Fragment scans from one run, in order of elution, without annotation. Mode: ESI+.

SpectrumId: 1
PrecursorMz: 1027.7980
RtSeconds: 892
mz_array: [1027.7983, 1025.8000, 226.9526, 200.9537, 158.9644, 615.5049, 297.2974, 1023.8635]
intensity_array: [100, 78, 7, 5, 5, 4, 4, 4]

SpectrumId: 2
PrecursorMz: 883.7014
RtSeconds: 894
mz_array: [883.7005, 881.7052, 783.6865, 226.9522]
intensity_array: [100, 42, 2, 2]

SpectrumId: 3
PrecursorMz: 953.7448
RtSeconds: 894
mz_array: [953.7445, 297.2966, 529.4273, 315.3119, 253.0186, 445.3344, 311.3123, 158.9666, 226.9537, 193.0537, 951.7310, 431.2826, 179.0033, 200.9514, 531.4245, 951.8773, 267.0334, 298.2986, 312.3153]
intensity_array: [100, 3, 2, 2, 2, 2, 2, 1, 1, 1, 1, 1, 1, 1, 1, 1, 1, 1, 1]

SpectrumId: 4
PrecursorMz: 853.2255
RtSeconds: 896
mz_array: [853.2250, 355.0695, 281.0511, 341.0181, 356.0702, 357.0669, 266.9992, 342.0172, 343.0161, 429.0872, 371.1010, 282.0526, 430.0880, 207.0325, 358.0667, 283.0491, 268.9970, 223.0639, 267.9998, 299.0610, 372.1000, 297.0828, 359.0268, 373.0980, 147.0681, 431.0865, 224.0648, 285.0078, 416.0325, 361.0226, 344.0152]
intensity_array: [100, 60, 32, 28, 28, 21, 19, 18, 13, 11, 8, 7, 6, 6, 6, 6, 6, 5, 5, 5, 4, 4, 4, 4, 4, 4, 3, 3, 3, 3, 3]

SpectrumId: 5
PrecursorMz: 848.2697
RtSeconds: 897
mz_array: [355.0693, 341.0170, 356.0694, 281.0505, 266.9988, 429.0881, 357.0666, 371.1000, 282.0512, 342.0176, 223.0636, 343.0147, 207.0332, 299.0611, 372.1004, 430.0888, 221.0852, 147.0674, 359.0272, 358.0663, 431.0843, 267.9994, 283.0482, 200.9537]
intensity_array: [100, 56, 45, 37, 28, 20, 18, 18, 14, 14, 12, 12, 10, 9, 8, 7, 7, 7, 6, 5, 5, 5, 5, 4]

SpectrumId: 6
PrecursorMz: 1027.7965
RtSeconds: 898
mz_array: [1027.7987, 1025.8022, 297.2962, 226.9518, 200.9527]
intensity_array: [100, 63, 9, 6, 4]

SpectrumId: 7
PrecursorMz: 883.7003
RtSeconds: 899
mz_array: [883.7004, 881.7051, 783.6930, 226.9526]
intensity_array: [100, 42, 2, 2]

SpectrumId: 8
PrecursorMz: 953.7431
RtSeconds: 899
mz_array: [953.7441, 297.2974, 193.0538, 529.4259, 311.3102, 445.3328, 530.4327, 431.2823, 531.4257, 547.4363, 179.0029, 277.1475, 200.9520, 446.3461, 193.0172, 316.3098, 381.3893, 950.8199, 253.0200, 949.8124, 504.8839, 697.6135, 506.3028, 519.3120]
intensity_array: [100, 5, 3, 2, 1, 1, 1, 1, 1, 1, 1, 1, 1, 1, 1, 1, 1, 1, 1, 1, 1, 1, 1, 1]

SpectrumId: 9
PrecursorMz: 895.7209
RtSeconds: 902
mz_array: [895.7188, 783.6878, 784.6908, 785.6888, 786.6870, 226.9505, 200.9521, 495.9231]
intensity_array: [100, 17, 15, 12, 7, 7, 6, 6]

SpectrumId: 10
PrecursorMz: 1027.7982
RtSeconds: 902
mz_array: [1027.7983, 1025.8018, 226.9514, 1023.8671, 200.9529, 158.9658, 1025.8864]
intensity_array: [100, 53, 7, 6, 6, 5, 4]

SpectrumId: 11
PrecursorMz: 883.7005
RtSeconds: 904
mz_array: [883.7004, 881.7035, 783.6885, 200.9532, 771.6707, 226.9529, 772.6691]
intensity_array: [100, 40, 3, 3, 2, 2, 2]

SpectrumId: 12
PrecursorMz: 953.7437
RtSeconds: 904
mz_array: [953.7439, 297.2965, 200.9523, 311.3124, 431.2819, 445.3346, 277.1478, 529.4266, 298.3002, 531.4297, 193.0549, 446.3346, 698.6161, 950.8221, 179.0043, 226.9523, 699.6136, 530.4294, 697.6160, 519.3154, 547.4403]
intensity_array: [100, 3, 2, 2, 2, 2, 2, 2, 1, 1, 1, 1, 1, 1, 1, 1, 1, 1, 1, 1, 1]

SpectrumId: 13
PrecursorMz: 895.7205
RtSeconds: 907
mz_array: [895.7187, 784.6898, 785.6882, 783.6877, 226.9527, 200.9516, 786.6942]
intensity_array: [100, 19, 19, 13, 7, 5, 4]

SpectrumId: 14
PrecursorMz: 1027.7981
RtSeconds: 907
mz_array: [1027.7980, 1025.8030, 226.9513, 200.9509, 603.4891, 158.9675, 249.0791, 329.3309]
intensity_array: [100, 57, 9, 6, 6, 4, 4, 4]

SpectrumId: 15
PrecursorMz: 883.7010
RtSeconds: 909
mz_array: [883.7008, 881.7043, 783.6862, 200.9521, 446.3404]
intensity_array: [100, 47, 2, 2, 2]

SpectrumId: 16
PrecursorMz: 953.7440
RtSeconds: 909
mz_array: [953.7440, 297.2975, 226.9529, 445.3336, 530.4301, 949.8257, 179.0023, 529.4300, 298.2985, 158.9644, 200.9549, 278.1465, 315.3061, 329.3227, 548.4368, 697.6151, 699.6219, 431.2849, 478.8792, 951.7231, 180.0051, 194.0547, 371.3116, 698.6245, 193.0566, 312.3122, 311.3103, 950.8309, 531.4302]
intensity_array: [100, 4, 2, 2, 2, 2, 2, 1, 1, 1, 1, 1, 1, 1, 1, 1, 1, 1, 1, 1, 1, 1, 1, 1, 1, 1, 1, 1, 1]

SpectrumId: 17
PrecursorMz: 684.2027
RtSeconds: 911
mz_array: [341.0177, 355.0696, 221.0850, 342.0181, 207.0331, 429.0880, 266.9995, 281.0510, 343.0152, 147.0677, 359.0281, 356.0702, 400.9840, 430.0883, 357.0675, 222.0860, 225.0437]
intensity_array: [100, 32, 31, 22, 21, 19, 17, 16, 13, 12, 10, 9, 7, 6, 6, 5, 4]

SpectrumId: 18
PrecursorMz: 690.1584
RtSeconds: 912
mz_array: [690.1574, 341.0174, 343.0152, 342.0180, 221.0846, 357.0676, 344.0151, 207.0329, 266.9996, 431.0863, 356.0697, 208.0333, 223.0824, 355.0691, 222.0859, 281.0508, 147.0677, 430.0885, 268.9974, 358.0666, 429.0869, 209.0305, 282.0515, 267.9996, 283.0496, 432.0878, 400.9848, 359.0273, 402.9814, 225.0434, 345.0137, 360.0280, 361.0265, 401.9837, 148.0688, 149.0647]
intensity_array: [100, 16, 16, 12, 8, 6, 6, 6, 5, 5, 5, 5, 4, 4, 4, 4, 3, 3, 3, 3, 2, 2, 2, 2, 2, 2, 2, 2, 2, 2, 2, 1, 1, 1, 1, 1]

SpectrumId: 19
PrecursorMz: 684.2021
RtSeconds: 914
mz_array: [341.0179, 355.0698, 221.0852, 342.0182, 207.0332, 429.0885, 266.9995, 281.0513, 343.0160, 147.0678, 356.0701, 359.0285, 400.9841, 430.0885, 357.0672, 222.0859, 431.0865]
intensity_array: [100, 35, 32, 23, 22, 21, 17, 17, 15, 14, 9, 9, 8, 7, 6, 6, 4]

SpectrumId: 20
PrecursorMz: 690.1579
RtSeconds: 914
mz_array: [690.1575, 343.0160, 341.0177, 342.0181, 221.0849, 357.0678, 207.0331, 355.0683, 344.0160, 356.0698, 147.0675, 281.0511, 222.0863, 431.0867, 266.9994, 223.0825, 430.0876, 429.0875, 209.0304, 267.9992, 282.0525, 283.0486, 268.9969, 358.0672, 359.0286, 402.9821, 361.0263, 208.0343, 360.0296, 432.0869, 345.0133, 148.0682, 400.9839, 401.9855, 225.0452, 403.9815]
intensity_array: [100, 16, 15, 13, 9, 7, 6, 5, 5, 5, 4, 4, 4, 4, 3, 3, 3, 3, 3, 3, 2, 2, 2, 2, 2, 2, 2, 2, 2, 2, 2, 1, 1, 1, 1, 1]

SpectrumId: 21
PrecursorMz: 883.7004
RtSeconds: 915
mz_array: [883.7007, 881.7050, 200.9544, 226.9527, 771.6691, 881.9351, 783.6840]
intensity_array: [100, 32, 3, 2, 1, 1, 1]

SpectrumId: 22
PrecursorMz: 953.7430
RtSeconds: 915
mz_array: [953.7435, 297.2960, 226.9527, 200.9522, 298.3015, 529.4246, 179.0011, 193.0526, 311.3119, 445.3309, 446.3333, 951.7274]
intensity_array: [100, 2, 2, 2, 2, 2, 2, 1, 1, 1, 1, 1]

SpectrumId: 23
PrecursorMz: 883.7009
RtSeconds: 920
mz_array: [883.7008, 881.7045, 226.9528, 200.9537, 783.6927, 771.6732]
intensity_array: [100, 40, 3, 2, 2, 2]

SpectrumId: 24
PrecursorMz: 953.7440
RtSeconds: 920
mz_array: [953.7436, 297.2944, 179.0008, 200.9532, 298.3002, 697.6199, 226.9535, 445.3343, 546.8704, 951.8239, 315.3055, 949.8228, 277.1451, 311.3144, 264.0942, 530.4348]
intensity_array: [100, 3, 2, 2, 1, 1, 1, 1, 1, 1, 1, 1, 1, 1, 1, 1]

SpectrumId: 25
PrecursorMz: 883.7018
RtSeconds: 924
mz_array: [883.7011, 881.7037, 410.8901, 200.9527, 783.6901]
intensity_array: [100, 38, 2, 2, 2]

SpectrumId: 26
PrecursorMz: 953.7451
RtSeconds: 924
mz_array: [953.7442, 297.2964, 530.4305, 311.3131, 179.0018, 193.0546, 298.3002, 531.4257, 529.4270, 193.0165, 312.3150, 200.9527, 769.6702, 264.0972, 951.7167, 226.9524, 267.0355, 951.8667, 277.1453, 698.6219, 199.1864, 315.3068, 519.3199, 446.3394]
intensity_array: [100, 6, 2, 2, 2, 2, 2, 2, 1, 1, 1, 1, 1, 1, 1, 1, 1, 1, 1, 1, 1, 1, 1, 1]

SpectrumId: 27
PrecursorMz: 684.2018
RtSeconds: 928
mz_array: [341.0171, 355.0691, 221.0843, 207.0333, 342.0182, 429.0880, 266.9988, 147.0670, 281.0511, 343.0166, 430.0889, 356.0683, 208.0337, 357.0676, 342.9062, 359.0275, 222.0849, 223.0822, 268.0001, 299.0602, 400.9805, 239.0947, 324.9846, 209.0296, 431.0842, 401.9833, 475.0030, 148.0701, 339.0344, 190.9437, 223.0620, 358.0681, 285.0093, 283.0479, 282.0507]
intensity_array: [100, 54, 45, 44, 31, 28, 26, 21, 20, 19, 17, 12, 10, 9, 8, 8, 8, 7, 7, 6, 6, 6, 6, 6, 6, 6, 5, 5, 5, 5, 5, 4, 4, 4, 4]

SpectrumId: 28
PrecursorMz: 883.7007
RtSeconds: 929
mz_array: [883.7004, 881.7050, 772.6713, 226.9512]
intensity_array: [100, 38, 2, 2]

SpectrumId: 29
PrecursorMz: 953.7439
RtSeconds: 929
mz_array: [953.7435, 297.2982, 226.9512, 529.4265, 193.0526, 200.9524, 179.0035, 530.4307, 531.4318, 950.8177, 312.3148, 298.2993, 311.3128, 277.1457, 329.3193, 381.3891, 697.6113, 445.3344, 432.2825, 506.3008, 602.4822]
intensity_array: [100, 4, 2, 2, 2, 2, 2, 2, 2, 2, 2, 1, 1, 1, 1, 1, 1, 1, 1, 1, 1]

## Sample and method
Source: Streptomyces
Acquired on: Bruker maXis ESI Quadrupole TOF
Preparation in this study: Strains grown on YPM agar up to 14 days; agar cores extracted with MeOH, SPE (Evolute ABN), C18 UPLC with water/MeOH 0.1% formic acid gradient, Bruker maXis Q-TOF positive ESI, m/z 150-1550.
Study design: Extracts of many Streptomyces strains, mostly insect-associated, were profiled by untargeted LC-MS metabolomics to compare chemical diversity. Each run is a different strain grown on agar, so the design is a strain survey without defined replicate groups.
Extract: methanol, solid phase extraction
Medium: YPM agar
Material: agar culture extract
